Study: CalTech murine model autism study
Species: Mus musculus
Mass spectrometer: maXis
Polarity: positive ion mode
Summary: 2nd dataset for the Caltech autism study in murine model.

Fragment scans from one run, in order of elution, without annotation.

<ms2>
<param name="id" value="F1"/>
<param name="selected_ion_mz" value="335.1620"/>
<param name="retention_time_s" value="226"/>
<peakList>
<ion mz="335.1615" intensity="100"/>
<ion mz="305.8682" intensity="7"/>
<ion mz="300.0759" intensity="8"/>
<ion mz="292.8901" intensity="7"/>
<ion mz="278.0972" intensity="7"/>
<ion mz="253.0112" intensity="6"/>
<ion mz="239.0928" intensity="10"/>
<ion mz="225.9886" intensity="14"/>
<ion mz="199.0197" intensity="7"/>
<ion mz="155.1029" intensity="10"/>
</peakList>
</ms2>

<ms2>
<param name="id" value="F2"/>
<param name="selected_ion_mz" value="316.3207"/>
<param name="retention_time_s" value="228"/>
<peakList>
<ion mz="316.3188" intensity="100"/>
<ion mz="277.1519" intensity="5"/>
<ion mz="251.0280" intensity="4"/>
<ion mz="241.1371" intensity="4"/>
<ion mz="206.0397" intensity="6"/>
<ion mz="185.0090" intensity="5"/>
<ion mz="184.0748" intensity="5"/>
<ion mz="118.0380" intensity="6"/>
<ion mz="106.0839" intensity="11"/>
<ion mz="80.9495" intensity="3"/>
</peakList>
</ms2>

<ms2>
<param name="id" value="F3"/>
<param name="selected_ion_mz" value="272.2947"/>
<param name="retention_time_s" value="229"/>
<peakList>
<ion mz="272.2953" intensity="100"/>
<ion mz="241.9848" intensity="13"/>
<ion mz="210.1061" intensity="14"/>
<ion mz="209.1516" intensity="16"/>
<ion mz="184.0742" intensity="13"/>
<ion mz="155.0803" intensity="18"/>
<ion mz="135.0018" intensity="11"/>
<ion mz="117.0666" intensity="12"/>
<ion mz="109.0602" intensity="16"/>
<ion mz="83.0181" intensity="13"/>
</peakList>
</ms2>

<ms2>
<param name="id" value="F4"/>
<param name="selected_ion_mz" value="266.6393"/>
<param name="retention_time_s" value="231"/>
<peakList>
<ion mz="246.9924" intensity="69"/>
<ion mz="244.1646" intensity="50"/>
<ion mz="228.9781" intensity="100"/>
<ion mz="221.1620" intensity="54"/>
<ion mz="194.9475" intensity="67"/>
<ion mz="170.9971" intensity="77"/>
<ion mz="160.0459" intensity="54"/>
<ion mz="130.9987" intensity="46"/>
<ion mz="118.9188" intensity="71"/>
<ion mz="101.0593" intensity="63"/>
</peakList>
</ms2>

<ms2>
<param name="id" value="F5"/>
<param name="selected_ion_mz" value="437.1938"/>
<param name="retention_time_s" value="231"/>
<peakList>
<ion mz="437.1920" intensity="100"/>
<ion mz="434.3016" intensity="9"/>
<ion mz="376.0066" intensity="11"/>
<ion mz="365.2439" intensity="10"/>
<ion mz="303.1261" intensity="9"/>
<ion mz="298.9475" intensity="9"/>
<ion mz="298.0105" intensity="10"/>
<ion mz="297.9451" intensity="9"/>
<ion mz="184.0760" intensity="9"/>
<ion mz="133.9648" intensity="12"/>
</peakList>
</ms2>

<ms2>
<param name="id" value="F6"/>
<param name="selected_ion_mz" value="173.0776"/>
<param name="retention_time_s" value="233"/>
<peakList>
<ion mz="173.0775" intensity="100"/>
<ion mz="153.9590" intensity="6"/>
<ion mz="150.8945" intensity="6"/>
<ion mz="150.0154" intensity="7"/>
<ion mz="149.9386" intensity="18"/>
<ion mz="133.9367" intensity="12"/>
<ion mz="131.9301" intensity="16"/>
<ion mz="119.9496" intensity="4"/>
<ion mz="108.9134" intensity="8"/>
</peakList>
</ms2>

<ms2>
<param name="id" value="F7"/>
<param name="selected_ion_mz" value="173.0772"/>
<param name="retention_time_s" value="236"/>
<peakList>
<ion mz="173.0773" intensity="100"/>
<ion mz="155.9709" intensity="9"/>
<ion mz="149.9421" intensity="6"/>
<ion mz="141.9911" intensity="7"/>
<ion mz="133.9331" intensity="10"/>
<ion mz="131.9500" intensity="8"/>
<ion mz="131.9281" intensity="8"/>
<ion mz="101.9396" intensity="9"/>
<ion mz="84.9554" intensity="8"/>
</peakList>
</ms2>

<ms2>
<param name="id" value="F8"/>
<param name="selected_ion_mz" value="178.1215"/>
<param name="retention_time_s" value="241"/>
<peakList>
<ion mz="178.1205" intensity="100"/>
<ion mz="155.9704" intensity="11"/>
<ion mz="132.0102" intensity="9"/>
<ion mz="119.0486" intensity="8"/>
<ion mz="105.0650" intensity="6"/>
</peakList>
</ms2>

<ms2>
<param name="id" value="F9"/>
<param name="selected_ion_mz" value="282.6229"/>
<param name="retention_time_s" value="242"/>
<peakList>
<ion mz="252.0894" intensity="28"/>
<ion mz="246.9865" intensity="39"/>
<ion mz="228.9773" intensity="41"/>
<ion mz="210.9678" intensity="37"/>
<ion mz="190.9705" intensity="34"/>
<ion mz="172.9521" intensity="42"/>
<ion mz="136.9281" intensity="100"/>
<ion mz="118.9239" intensity="28"/>
<ion mz="105.0568" intensity="30"/>
<ion mz="89.0547" intensity="33"/>
</peakList>
</ms2>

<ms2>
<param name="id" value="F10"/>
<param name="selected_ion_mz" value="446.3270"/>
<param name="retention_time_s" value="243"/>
<peakList>
<ion mz="446.3249" intensity="100"/>
<ion mz="444.3463" intensity="11"/>
<ion mz="443.3501" intensity="12"/>
<ion mz="414.3265" intensity="12"/>
<ion mz="398.9476" intensity="13"/>
<ion mz="201.1639" intensity="12"/>
<ion mz="152.0561" intensity="12"/>
<ion mz="123.1162" intensity="11"/>
<ion mz="85.0274" intensity="12"/>
<ion mz="81.0691" intensity="15"/>
</peakList>
</ms2>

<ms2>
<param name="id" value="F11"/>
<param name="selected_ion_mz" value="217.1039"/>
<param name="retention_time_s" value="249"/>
<peakList>
<ion mz="217.1011" intensity="100"/>
<ion mz="209.9799" intensity="7"/>
<ion mz="197.9538" intensity="7"/>
<ion mz="195.1096" intensity="8"/>
<ion mz="186.1102" intensity="10"/>
<ion mz="134.8831" intensity="8"/>
<ion mz="133.9292" intensity="19"/>
<ion mz="130.9993" intensity="9"/>
<ion mz="129.0987" intensity="7"/>
<ion mz="85.0639" intensity="7"/>
</peakList>
</ms2>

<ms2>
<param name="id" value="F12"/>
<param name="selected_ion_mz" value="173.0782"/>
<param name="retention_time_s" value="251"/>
<peakList>
<ion mz="173.0771" intensity="100"/>
<ion mz="169.9453" intensity="6"/>
<ion mz="149.9996" intensity="3"/>
<ion mz="149.9387" intensity="9"/>
<ion mz="146.9864" intensity="10"/>
<ion mz="125.9823" intensity="7"/>
<ion mz="102.9333" intensity="5"/>
</peakList>
</ms2>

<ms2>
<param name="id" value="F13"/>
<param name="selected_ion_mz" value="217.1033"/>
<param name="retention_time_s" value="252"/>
<peakList>
<ion mz="217.1060" intensity="100"/>
<ion mz="195.0431" intensity="6"/>
<ion mz="193.0156" intensity="8"/>
<ion mz="183.1044" intensity="10"/>
<ion mz="174.9580" intensity="7"/>
<ion mz="173.1317" intensity="8"/>
<ion mz="135.0939" intensity="9"/>
<ion mz="133.9272" intensity="7"/>
<ion mz="130.9973" intensity="9"/>
<ion mz="98.9717" intensity="6"/>
</peakList>
</ms2>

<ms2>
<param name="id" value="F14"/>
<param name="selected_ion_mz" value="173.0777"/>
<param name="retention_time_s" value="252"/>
<peakList>
<ion mz="173.0783" intensity="100"/>
<ion mz="167.9520" intensity="10"/>
<ion mz="158.0628" intensity="10"/>
<ion mz="155.9664" intensity="7"/>
<ion mz="149.9395" intensity="6"/>
<ion mz="133.9384" intensity="9"/>
<ion mz="130.0955" intensity="6"/>
</peakList>
</ms2>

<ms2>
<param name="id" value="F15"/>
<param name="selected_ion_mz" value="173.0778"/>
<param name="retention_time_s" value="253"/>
<peakList>
<ion mz="173.0775" intensity="100"/>
<ion mz="167.9481" intensity="7"/>
<ion mz="164.1160" intensity="4"/>
<ion mz="148.9466" intensity="5"/>
<ion mz="142.9642" intensity="9"/>
<ion mz="131.9281" intensity="15"/>
<ion mz="128.9848" intensity="5"/>
<ion mz="109.9684" intensity="5"/>
<ion mz="90.9045" intensity="5"/>
<ion mz="82.9462" intensity="5"/>
</peakList>
</ms2>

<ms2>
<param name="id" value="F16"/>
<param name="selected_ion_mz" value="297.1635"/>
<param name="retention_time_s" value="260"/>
<peakList>
<ion mz="294.1438" intensity="64"/>
<ion mz="276.1287" intensity="62"/>
<ion mz="270.9633" intensity="63"/>
<ion mz="256.0004" intensity="100"/>
<ion mz="252.9553" intensity="78"/>
<ion mz="240.0966" intensity="91"/>
<ion mz="239.2400" intensity="63"/>
<ion mz="184.0730" intensity="78"/>
<ion mz="95.0851" intensity="66"/>
<ion mz="86.0980" intensity="93"/>
</peakList>
</ms2>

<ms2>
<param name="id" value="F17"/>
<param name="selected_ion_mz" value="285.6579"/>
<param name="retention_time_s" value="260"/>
<peakList>
<ion mz="278.0438" intensity="59"/>
<ion mz="275.1281" intensity="53"/>
<ion mz="198.9724" intensity="63"/>
<ion mz="184.0733" intensity="100"/>
<ion mz="162.9458" intensity="92"/>
<ion mz="158.0411" intensity="90"/>
<ion mz="130.0225" intensity="69"/>
<ion mz="129.0723" intensity="53"/>
<ion mz="113.1267" intensity="63"/>
<ion mz="110.1037" intensity="59"/>
</peakList>
</ms2>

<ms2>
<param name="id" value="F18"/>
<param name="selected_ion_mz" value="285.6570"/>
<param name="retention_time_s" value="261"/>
<peakList>
<ion mz="277.1482" intensity="100"/>
<ion mz="268.1501" intensity="42"/>
<ion mz="233.0803" intensity="48"/>
<ion mz="226.0128" intensity="60"/>
<ion mz="192.9502" intensity="43"/>
<ion mz="165.0260" intensity="58"/>
<ion mz="163.0061" intensity="42"/>
<ion mz="139.0107" intensity="43"/>
<ion mz="118.9219" intensity="49"/>
<ion mz="86.0985" intensity="74"/>
</peakList>
</ms2>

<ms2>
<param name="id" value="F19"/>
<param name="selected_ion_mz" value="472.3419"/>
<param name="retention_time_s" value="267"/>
<peakList>
<ion mz="472.3461" intensity="100"/>
<ion mz="460.7155" intensity="7"/>
<ion mz="411.2486" intensity="8"/>
<ion mz="406.9846" intensity="7"/>
<ion mz="391.3469" intensity="13"/>
<ion mz="371.2493" intensity="9"/>
<ion mz="370.8682" intensity="7"/>
<ion mz="161.9581" intensity="7"/>
<ion mz="121.1064" intensity="9"/>
<ion mz="110.1035" intensity="7"/>
</peakList>
</ms2>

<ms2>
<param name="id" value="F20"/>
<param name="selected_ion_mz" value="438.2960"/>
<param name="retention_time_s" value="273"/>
<peakList>
<ion mz="438.3020" intensity="100"/>
<ion mz="436.2037" intensity="8"/>
<ion mz="407.1136" intensity="7"/>
<ion mz="379.2968" intensity="7"/>
<ion mz="364.2667" intensity="7"/>
<ion mz="267.0768" intensity="7"/>
<ion mz="266.2837" intensity="42"/>
<ion mz="230.9885" intensity="7"/>
<ion mz="214.9207" intensity="11"/>
<ion mz="155.0119" intensity="7"/>
</peakList>
</ms2>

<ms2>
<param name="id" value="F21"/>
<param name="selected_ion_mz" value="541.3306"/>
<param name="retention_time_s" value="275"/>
<peakList>
<ion mz="541.3284" intensity="75"/>
<ion mz="504.3419" intensity="11"/>
<ion mz="498.5013" intensity="5"/>
<ion mz="486.2643" intensity="18"/>
<ion mz="485.2624" intensity="100"/>
<ion mz="475.2068" intensity="10"/>
<ion mz="339.2936" intensity="11"/>
<ion mz="146.9802" intensity="7"/>
<ion mz="104.1059" intensity="55"/>
<ion mz="86.0946" intensity="8"/>
</peakList>
</ms2>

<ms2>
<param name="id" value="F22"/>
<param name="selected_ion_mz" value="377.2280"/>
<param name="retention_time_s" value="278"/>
<peakList>
<ion mz="377.2310" intensity="100"/>
<ion mz="369.8565" intensity="8"/>
<ion mz="212.8849" intensity="9"/>
<ion mz="184.0738" intensity="91"/>
<ion mz="184.0458" intensity="9"/>
<ion mz="158.1014" intensity="9"/>
<ion mz="124.9964" intensity="15"/>
<ion mz="104.1055" intensity="9"/>
<ion mz="95.0843" intensity="9"/>
<ion mz="82.0347" intensity="7"/>
</peakList>
</ms2>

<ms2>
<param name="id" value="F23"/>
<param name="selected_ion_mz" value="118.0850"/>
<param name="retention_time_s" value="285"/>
<peakList>
<ion mz="118.0849" intensity="100"/>
<ion mz="76.9268" intensity="21"/>
</peakList>
</ms2>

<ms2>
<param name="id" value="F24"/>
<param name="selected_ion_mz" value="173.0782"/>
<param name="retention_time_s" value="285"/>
<peakList>
<ion mz="173.0793" intensity="100"/>
<ion mz="168.9101" intensity="8"/>
<ion mz="167.9487" intensity="8"/>
<ion mz="155.0690" intensity="4"/>
<ion mz="154.9650" intensity="13"/>
<ion mz="149.9719" intensity="5"/>
<ion mz="149.9366" intensity="5"/>
<ion mz="140.9575" intensity="11"/>
<ion mz="97.0306" intensity="5"/>
</peakList>
</ms2>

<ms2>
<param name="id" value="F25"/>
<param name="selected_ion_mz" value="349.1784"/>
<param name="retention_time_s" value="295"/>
<peakList>
<ion mz="349.1774" intensity="100"/>
<ion mz="298.9577" intensity="5"/>
<ion mz="290.8158" intensity="4"/>
<ion mz="260.9010" intensity="6"/>
<ion mz="236.9354" intensity="4"/>
<ion mz="207.0462" intensity="6"/>
<ion mz="198.9389" intensity="4"/>
<ion mz="164.9278" intensity="5"/>
<ion mz="137.0467" intensity="6"/>
<ion mz="101.0698" intensity="4"/>
</peakList>
</ms2>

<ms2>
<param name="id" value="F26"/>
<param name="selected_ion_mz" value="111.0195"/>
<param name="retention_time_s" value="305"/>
<peakList>
<ion mz="106.0155" intensity="49"/>
<ion mz="100.0132" intensity="28"/>
<ion mz="98.0058" intensity="19"/>
<ion mz="97.0100" intensity="100"/>
<ion mz="96.0094" intensity="89"/>
<ion mz="88.0028" intensity="27"/>
<ion mz="87.0044" intensity="59"/>
<ion mz="82.9957" intensity="16"/>
<ion mz="79.0195" intensity="21"/>
<ion mz="77.9996" intensity="18"/>
</peakList>
</ms2>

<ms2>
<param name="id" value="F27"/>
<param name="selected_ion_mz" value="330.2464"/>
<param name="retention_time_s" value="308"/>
<peakList>
<ion mz="330.2424" intensity="100"/>
<ion mz="317.2010" intensity="8"/>
<ion mz="313.0050" intensity="8"/>
<ion mz="306.9658" intensity="10"/>
<ion mz="284.2468" intensity="15"/>
<ion mz="259.1251" intensity="7"/>
<ion mz="241.1109" intensity="7"/>
<ion mz="240.0975" intensity="8"/>
<ion mz="184.1566" intensity="8"/>
<ion mz="88.0216" intensity="8"/>
</peakList>
</ms2>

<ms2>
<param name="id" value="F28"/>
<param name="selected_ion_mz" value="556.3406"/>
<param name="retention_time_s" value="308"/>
<peakList>
<ion mz="556.3375" intensity="100"/>
<ion mz="539.4208" intensity="14"/>
<ion mz="538.3284" intensity="18"/>
<ion mz="416.3308" intensity="22"/>
<ion mz="415.3139" intensity="20"/>
<ion mz="298.8857" intensity="13"/>
<ion mz="197.1391" intensity="17"/>
<ion mz="196.8518" intensity="14"/>
<ion mz="189.1503" intensity="12"/>
<ion mz="115.1091" intensity="12"/>
</peakList>
</ms2>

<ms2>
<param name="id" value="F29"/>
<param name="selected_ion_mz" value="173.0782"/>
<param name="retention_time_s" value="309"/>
<peakList>
<ion mz="173.0762" intensity="100"/>
<ion mz="154.9597" intensity="7"/>
<ion mz="148.9775" intensity="5"/>
<ion mz="143.9960" intensity="9"/>
<ion mz="131.9541" intensity="10"/>
<ion mz="131.9276" intensity="8"/>
<ion mz="125.9621" intensity="10"/>
<ion mz="116.9709" intensity="9"/>
<ion mz="116.0013" intensity="14"/>
<ion mz="103.9463" intensity="10"/>
</peakList>
</ms2>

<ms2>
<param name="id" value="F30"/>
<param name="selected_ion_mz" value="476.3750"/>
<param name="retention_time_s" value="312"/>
<peakList>
<ion mz="476.3700" intensity="100"/>
<ion mz="434.8128" intensity="7"/>
<ion mz="408.0974" intensity="6"/>
<ion mz="400.2982" intensity="7"/>
<ion mz="382.9176" intensity="7"/>
<ion mz="209.1026" intensity="6"/>
<ion mz="147.0765" intensity="6"/>
<ion mz="145.1040" intensity="7"/>
<ion mz="121.0980" intensity="11"/>
<ion mz="95.0822" intensity="6"/>
</peakList>
</ms2>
